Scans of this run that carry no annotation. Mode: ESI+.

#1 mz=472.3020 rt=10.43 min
Small peaks (up to 5%):
455.296, 270.976, 399.176, 278.142, 415.286
Mid-size peaks (5 to 25%):
135.006, 200.955, 397.264, 454.285, 134.020
Big peaks (over 25%):
472.299

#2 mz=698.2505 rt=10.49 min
Small peaks (up to 5%):
357.092, 494.173, 496.293
Mid-size peaks (5 to 25%):
333.240, 218.922, 200.959, 294.938, 270.978, 562.274, 311.294, 175.035, 631.218, 362.910, 495.220, 243.924, 134.990, 216.911
Big peaks (over 25%):
494.285, 226.951, 158.965, 495.283

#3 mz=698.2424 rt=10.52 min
Small peaks (up to 5%):
430.886, 158.020, 368.997, 162.055, 314.296, 357.053, 222.980, 561.144, 299.096, 425.896
Mid-size peaks (5 to 25%):
158.965, 311.282, 135.004, 562.270, 218.919, 200.946, 496.314, 270.962, 176.074, 495.217, 496.278, 630.257, 294.945, 631.258
Big peaks (over 25%):
494.282, 226.951, 495.285

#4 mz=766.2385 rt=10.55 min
Small peaks (up to 5%):
394.888, 562.195, 478.292, 611.065, 331.013, 162.055, 521.414, 470.275, 281.094, 496.283
Mid-size peaks (5 to 25%):
495.278, 294.942, 158.960, 218.923, 430.911, 216.922, 158.926, 495.220, 562.270, 362.926, 200.955, 630.259, 270.971, 300.984, 185.079, 355.027
Big peaks (over 25%):
494.279, 226.951

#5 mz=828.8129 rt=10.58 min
Small peaks (up to 5%):
488.873, 689.578, 284.995, 176.056, 353.001, 162.033, 226.890, 319.220
Mid-size peaks (5 to 25%):
352.892, 158.967, 430.907, 362.922, 218.923, 227.961, 420.883, 270.961, 135.009, 422.884, 146.987, 494.296, 284.921, 354.899, 336.927, 690.583, 302.983, 321.242
Big peaks (over 25%):
226.949, 216.926

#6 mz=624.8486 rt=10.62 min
Small peaks (up to 5%):
176.066, 475.987, 413.976, 289.944, 352.901, 352.947, 216.864, 247.994, 269.946, 621.830, 186.964, 539.934
Mid-size peaks (5 to 25%):
158.967, 621.949, 558.016, 393.964, 200.952, 540.010, 477.981, 287.944, 494.293, 135.006, 218.911, 455.981
Big peaks (over 25%):
622.028, 226.953, 216.923, 623.030

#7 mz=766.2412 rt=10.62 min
Mid-size peaks (5 to 25%):
218.923, 362.929, 630.247, 270.980, 496.271, 294.926, 495.201, 216.928, 461.200, 135.007, 336.901, 159.966, 562.266, 352.901, 563.244, 312.010, 244.980, 226.087, 156.130
Big peaks (over 25%):
226.951, 494.285, 158.969, 495.289

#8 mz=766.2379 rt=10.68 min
Small peaks (up to 5%):
377.998, 177.997, 563.280, 242.155, 227.949, 292.967, 563.247
Mid-size peaks (5 to 25%):
630.268, 362.924, 495.242, 218.918, 496.298, 216.923, 352.897, 228.958, 200.956, 298.026, 185.069, 286.902, 309.956, 135.003, 495.186, 294.941, 562.254
Big peaks (over 25%):
226.948, 494.277, 495.281, 158.964

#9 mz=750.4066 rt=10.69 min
Mid-size peaks (5 to 25%):
712.378, 709.278, 135.004, 200.952, 216.929, 410.859, 202.995, 494.286, 218.911, 342.050, 379.286, 710.272, 184.075, 160.032, 158.967, 748.614, 158.942, 272.979, 162.050, 709.163, 712.233, 750.410, 747.513
Big peaks (over 25%):
709.378, 710.385, 711.384, 226.951, 270.970

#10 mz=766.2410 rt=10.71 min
Small peaks (up to 5%):
218.865, 226.915, 134.010, 354.972, 405.071, 478.267, 647.619, 493.968, 186.080, 559.138, 569.167
Mid-size peaks (5 to 25%):
158.963, 630.263, 430.908, 362.896, 430.884, 270.952, 218.920, 492.254, 135.003, 216.910, 297.999, 294.937, 200.950, 345.073
Big peaks (over 25%):
494.286, 226.950, 495.284

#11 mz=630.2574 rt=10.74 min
Small peaks (up to 5%):
494.138, 135.001, 156.993, 158.010, 200.943, 284.974, 630.263
Mid-size peaks (5 to 25%):
495.285, 226.952, 176.070, 158.961, 270.983, 496.281
Big peaks (over 25%):
494.279

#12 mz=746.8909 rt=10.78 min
Mid-size peaks (5 to 25%):
158.966, 709.400, 377.268, 709.356, 134.019, 269.986, 380.286, 184.080, 474.923, 404.926, 216.915, 136.016, 494.282, 242.942, 381.276, 430.918, 398.845, 340.196, 341.014, 226.891, 268.955, 146.985
Big peaks (over 25%):
270.978, 200.952, 135.003, 226.952, 379.282, 336.920

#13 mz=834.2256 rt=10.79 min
Mid-size peaks (5 to 25%):
430.920, 495.285, 270.977, 226.908, 158.966, 631.268, 294.937, 216.926, 200.948, 218.919, 298.030, 562.272, 422.890, 495.234, 269.978, 134.998, 268.972, 308.007, 286.053, 702.870, 410.856, 352.901, 362.857
Big peaks (over 25%):
226.954, 494.272, 362.920, 630.265

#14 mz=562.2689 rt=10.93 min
Small peaks (up to 5%):
156.986, 560.519
Mid-size peaks (5 to 25%):
494.221, 226.952, 559.513, 495.218, 158.966, 135.001, 218.925
Big peaks (over 25%):
494.283, 495.290

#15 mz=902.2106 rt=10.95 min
Small peaks (up to 5%):
496.291, 498.905, 268.953, 634.015, 460.964, 236.989, 519.416, 560.944, 337.183, 577.954, 631.279, 484.055
Mid-size peaks (5 to 25%):
362.921, 158.966, 294.941, 430.909, 495.292, 218.920, 630.199, 631.233, 631.193, 270.976, 562.285, 135.004, 299.123
Big peaks (over 25%):
226.952, 494.281, 630.260

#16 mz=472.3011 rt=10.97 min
Small peaks (up to 5%):
469.302, 270.003, 203.067, 129.987, 98.994, 107.967
Mid-size peaks (5 to 25%):
200.950, 397.280, 454.278, 98.027, 397.248, 134.984, 398.258
Big peaks (over 25%):
472.296, 135.006

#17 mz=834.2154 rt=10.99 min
Small peaks (up to 5%):
562.279, 270.977, 200.946, 563.224, 359.032, 356.070, 362.821, 338.917, 702.256, 146.977, 216.921, 218.893
Mid-size peaks (5 to 25%):
158.966, 630.245, 430.899, 495.285, 362.924, 294.941, 631.280, 134.999, 218.921, 362.864, 631.229
Big peaks (over 25%):
226.951, 494.282

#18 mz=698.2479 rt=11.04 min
Small peaks (up to 5%):
219.027, 562.265, 201.954, 631.297, 312.041, 135.009, 159.973, 696.651
Mid-size peaks (5 to 25%):
494.179, 494.122, 496.286, 358.954, 492.269, 294.950, 630.566, 175.042, 162.064, 630.206
Big peaks (over 25%):
494.286, 226.952, 158.965, 495.281

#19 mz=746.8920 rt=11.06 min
Mid-size peaks (5 to 25%):
380.287, 158.964, 336.914, 338.977, 204.069, 184.078, 478.295, 380.212, 133.982, 228.963, 474.935, 362.921, 242.063, 270.005, 176.067, 271.973, 340.958, 379.178, 421.235, 272.983, 404.866, 406.951
Big peaks (over 25%):
270.976, 379.281, 135.004, 226.949, 200.946

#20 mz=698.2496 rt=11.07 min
Small peaks (up to 5%):
564.283, 216.916, 562.288, 218.919, 240.971, 156.989, 630.540, 311.268, 631.248, 161.016, 478.246, 430.926
Mid-size peaks (5 to 25%):
495.285, 158.961, 496.296, 226.915, 362.935, 135.005, 162.058, 294.938, 298.034, 630.268
Big peaks (over 25%):
494.284, 226.950

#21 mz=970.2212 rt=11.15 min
Mid-size peaks (5 to 25%):
630.269, 294.935, 430.889, 270.979, 630.205, 294.899, 566.888, 495.295, 562.289, 498.898, 336.920, 343.011, 354.858, 630.125, 430.807, 315.007, 546.978, 478.274, 161.018, 489.901, 508.844, 200.963, 698.225
Big peaks (over 25%):
226.953, 362.921, 494.284, 430.918, 158.964

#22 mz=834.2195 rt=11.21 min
Small peaks (up to 5%):
290.966, 294.897, 631.916, 379.872, 176.064, 271.127
Mid-size peaks (5 to 25%):
630.270, 430.905, 158.969, 495.292, 226.902, 135.005, 184.075, 631.259, 495.224, 270.960, 294.940, 218.916, 496.277, 342.042, 158.947, 272.992
Big peaks (over 25%):
226.952, 494.288, 362.920

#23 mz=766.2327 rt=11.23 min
Small peaks (up to 5%):
218.923, 492.276, 495.129, 433.009, 290.959, 656.622
Mid-size peaks (5 to 25%):
158.965, 430.901, 631.259, 270.934, 270.980, 630.253, 362.932, 294.936, 562.251, 134.996, 216.922, 356.081, 226.896
Big peaks (over 25%):
226.954, 494.286, 495.287

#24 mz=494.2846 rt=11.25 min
Small peaks (up to 5%):
158.970, 156.978, 135.007, 359.211, 457.383, 476.269
Big peaks (over 25%):
494.282

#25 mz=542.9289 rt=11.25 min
Mid-size peaks (5 to 25%):
200.955, 270.987, 226.965, 226.945, 136.006, 336.921, 204.064, 134.019, 271.978, 540.492, 270.961, 205.041, 255.988, 141.052, 301.224
Big peaks (over 25%):
135.004

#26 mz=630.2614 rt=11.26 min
Small peaks (up to 5%):
270.991, 154.991, 200.960, 204.987, 235.243, 492.279, 288.096
Mid-size peaks (5 to 25%):
495.287, 158.968, 158.952, 176.075, 135.009
Big peaks (over 25%):
494.286, 226.953

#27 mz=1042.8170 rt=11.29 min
Small peaks (up to 5%):
772.902, 702.821, 197.892, 218.092, 406.961, 430.832
Mid-size peaks (5 to 25%):
294.935, 158.965, 498.901, 566.888, 494.295, 566.821, 630.275, 270.975, 631.229, 634.890, 226.883, 431.922, 632.188, 364.921, 766.248, 702.883, 294.883, 363.927, 310.935
Big peaks (over 25%):
226.953, 430.917, 362.926

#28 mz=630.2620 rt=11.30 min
Small peaks (up to 5%):
294.931, 494.148, 269.977, 630.256, 175.042, 203.057, 322.952
Mid-size peaks (5 to 25%):
496.298, 495.228
Big peaks (over 25%):
494.279, 158.965, 226.952, 495.278

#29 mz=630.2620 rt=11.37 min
Small peaks (up to 5%):
270.983, 225.031, 148.985, 492.268, 220.090
Mid-size peaks (5 to 25%):
496.286, 135.003, 494.149, 562.296
Big peaks (over 25%):
494.285, 226.951, 495.285, 158.968

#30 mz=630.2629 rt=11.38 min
Small peaks (up to 5%):
270.976, 264.267, 176.045, 495.015
Mid-size peaks (5 to 25%):
226.952, 495.281, 158.965, 494.191, 496.298, 135.009
Big peaks (over 25%):
494.283

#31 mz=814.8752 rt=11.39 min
Small peaks (up to 5%):
188.018, 268.939, 328.956, 227.955, 162.046, 404.915, 221.068, 338.953
Mid-size peaks (5 to 25%):
135.008, 200.957, 406.949, 336.926, 362.929, 269.997, 269.981, 472.883, 153.138, 202.984, 158.953, 200.921, 310.041, 299.052, 478.283, 134.019, 431.358, 474.916
Big peaks (over 25%):
270.978, 226.953

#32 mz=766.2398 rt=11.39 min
Small peaks (up to 5%):
498.912, 200.947, 495.171, 612.995, 356.927, 380.953, 168.016, 135.010, 357.062
Mid-size peaks (5 to 25%):
495.283, 270.976, 362.923, 630.250, 430.904, 158.951, 158.974, 562.253, 294.930, 356.076, 563.292, 106.964
Big peaks (over 25%):
226.949, 494.285

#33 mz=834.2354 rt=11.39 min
Small peaks (up to 5%):
628.961, 218.926, 354.985, 355.026, 497.285
Mid-size peaks (5 to 25%):
630.268, 270.988, 430.880, 158.964, 630.234, 562.278, 495.282, 270.926, 134.999, 631.263, 315.002, 184.078, 280.995, 200.953, 136.018, 498.892, 494.199, 270.960, 298.041, 631.212
Big peaks (over 25%):
226.952, 494.283, 362.927

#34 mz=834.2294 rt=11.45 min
Small peaks (up to 5%):
631.243, 226.873, 496.287, 200.950, 292.963, 358.964, 422.878, 227.952, 495.175, 162.989, 191.774, 362.851, 354.884, 636.788, 276.165, 187.000
Mid-size peaks (5 to 25%):
630.267, 495.280, 294.937, 362.919, 430.908, 158.966, 270.979, 562.276, 357.000
Big peaks (over 25%):
226.952, 494.280

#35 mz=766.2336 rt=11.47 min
Small peaks (up to 5%):
453.228, 562.272, 336.928, 428.987, 760.806
Mid-size peaks (5 to 25%):
495.283, 158.963, 495.258, 362.909, 294.914, 218.913, 430.912, 630.245, 176.063, 270.976, 356.064, 631.249, 497.210, 256.969
Big peaks (over 25%):
226.951, 494.280

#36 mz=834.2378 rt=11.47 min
Small peaks (up to 5%):
310.945, 358.957, 294.918, 497.278, 294.950, 474.906, 315.015, 243.950, 274.062, 570.979, 490.873, 498.871, 427.865, 697.026
Mid-size peaks (5 to 25%):
158.963, 630.256, 430.908, 135.001, 495.268, 270.979, 494.195, 631.246
Big peaks (over 25%):
226.951, 494.286, 362.919

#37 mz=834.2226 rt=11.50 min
Small peaks (up to 5%):
218.920, 314.995, 158.939, 562.255, 244.976, 406.947, 630.196, 120.988, 474.822, 227.024, 364.965, 176.065, 624.880
Mid-size peaks (5 to 25%):
362.923, 630.261, 430.915, 495.287, 158.968, 294.942, 270.973, 362.887, 135.008, 631.258, 498.899, 200.949, 226.869
Big peaks (over 25%):
226.951, 494.276

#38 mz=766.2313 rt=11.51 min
Small peaks (up to 5%):
294.927, 310.897, 425.153, 243.951, 287.958, 396.036, 631.266, 372.908
Mid-size peaks (5 to 25%):
495.282, 158.964, 630.271, 430.912, 135.005, 496.293, 270.978, 184.069, 362.925
Big peaks (over 25%):
226.951, 494.280

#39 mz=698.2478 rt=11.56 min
Small peaks (up to 5%):
202.993, 563.280, 324.907, 494.147, 630.249, 492.256, 176.083, 492.018
Mid-size peaks (5 to 25%):
495.282, 135.005, 226.901, 158.958, 362.913, 496.284, 631.247, 270.980
Big peaks (over 25%):
494.277, 226.949

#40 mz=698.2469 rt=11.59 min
Small peaks (up to 5%):
175.032, 191.164, 158.921, 562.276
Mid-size peaks (5 to 25%):
158.966, 495.255, 222.974, 270.972, 135.006, 496.301, 630.255, 176.064, 294.932, 326.211, 156.989, 494.178, 360.325, 362.922, 631.260, 200.953, 157.993, 297.209
Big peaks (over 25%):
494.288, 226.950, 495.292

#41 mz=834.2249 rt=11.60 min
Small peaks (up to 5%):
176.065, 631.265, 566.864, 158.936, 200.945, 425.144, 325.211, 628.015, 338.952, 227.908
Mid-size peaks (5 to 25%):
362.920, 630.248, 495.278, 158.963, 270.970, 430.912, 562.260, 134.996, 294.921, 226.892
Big peaks (over 25%):
226.951, 494.283

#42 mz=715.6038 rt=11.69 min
Small peaks (up to 5%):
105.065, 347.094, 107.090, 278.915
Mid-size peaks (5 to 25%):
348.259, 226.951, 494.285, 644.605, 158.958, 236.994, 243.938, 308.950, 164.916, 135.002, 647.560, 349.242, 227.953, 176.067, 645.581, 243.055, 373.233
Big peaks (over 25%):
347.250, 715.597

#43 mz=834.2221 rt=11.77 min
Small peaks (up to 5%):
311.002, 356.072, 294.933, 146.972, 292.939, 494.156, 176.069, 630.182, 632.272, 132.997, 463.196, 200.958, 286.962
Mid-size peaks (5 to 25%):
362.928, 630.236, 158.966, 135.006, 270.979, 495.293, 430.907, 495.262, 494.190, 362.850, 562.258, 631.232, 495.188
Big peaks (over 25%):
226.951, 494.279

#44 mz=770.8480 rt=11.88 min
Small peaks (up to 5%):
430.909, 227.958, 495.290
Mid-size peaks (5 to 25%):
158.967, 294.934, 362.922
Big peaks (over 25%):
226.952

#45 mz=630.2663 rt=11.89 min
Small peaks (up to 5%):
158.947, 356.017, 298.031
Mid-size peaks (5 to 25%):
226.950, 158.968, 496.285, 135.008, 226.917
Big peaks (over 25%):
494.277, 495.287

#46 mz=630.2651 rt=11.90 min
Small peaks (up to 5%):
495.224, 492.262, 495.096, 628.312, 493.921, 362.924, 204.058, 175.018
Mid-size peaks (5 to 25%):
158.971, 226.957, 495.281, 496.296, 494.193, 135.004
Big peaks (over 25%):
494.284

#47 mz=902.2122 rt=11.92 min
Small peaks (up to 5%):
422.882
Mid-size peaks (5 to 25%):
630.242, 158.967, 498.900, 294.921, 631.275, 270.981, 294.941, 135.004, 495.298, 562.280, 678.758, 566.905, 146.964, 494.207, 204.060, 858.597, 482.990, 336.913, 362.861, 227.959, 436.988, 492.031, 273.160
Big peaks (over 25%):
226.954, 430.918, 362.924, 494.287

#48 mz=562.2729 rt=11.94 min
Small peaks (up to 5%):
107.972, 428.119, 495.212, 417.987
Mid-size peaks (5 to 25%):
495.286, 559.512, 158.965, 226.955, 135.005, 560.541
Big peaks (over 25%):
494.278

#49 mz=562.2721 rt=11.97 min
Small peaks (up to 5%):
204.064, 158.021, 560.495, 120.993, 134.936, 221.920, 222.978, 494.161
Mid-size peaks (5 to 25%):
134.998, 494.204, 226.946, 559.527, 158.967, 560.528, 492.255, 496.292
Big peaks (over 25%):
494.284, 495.286

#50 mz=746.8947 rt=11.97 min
Mid-size peaks (5 to 25%):
336.922, 269.987, 339.939, 271.980, 158.963, 406.955, 216.921, 404.897, 269.954, 307.079, 164.930, 294.923, 404.237, 176.062, 709.328
Big peaks (over 25%):
270.975, 135.006, 226.950, 200.952

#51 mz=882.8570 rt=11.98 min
Mid-size peaks (5 to 25%):
362.931, 336.934, 158.962, 474.927, 200.953, 406.961, 294.938, 494.277, 498.890, 430.910, 472.905, 132.987, 675.283, 338.945, 200.910, 202.958, 542.938, 461.160, 480.886, 269.995, 271.975, 134.021, 137.000, 340.953, 479.092
Big peaks (over 25%):
270.979, 226.952, 135.005

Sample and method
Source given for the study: animalia
MS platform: maXis
Preparation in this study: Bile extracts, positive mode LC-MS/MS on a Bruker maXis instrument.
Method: positive mode LC-MS/MS, maXis
Material: bile
Study: Bile Extracts from over 1600 animals Positive mode
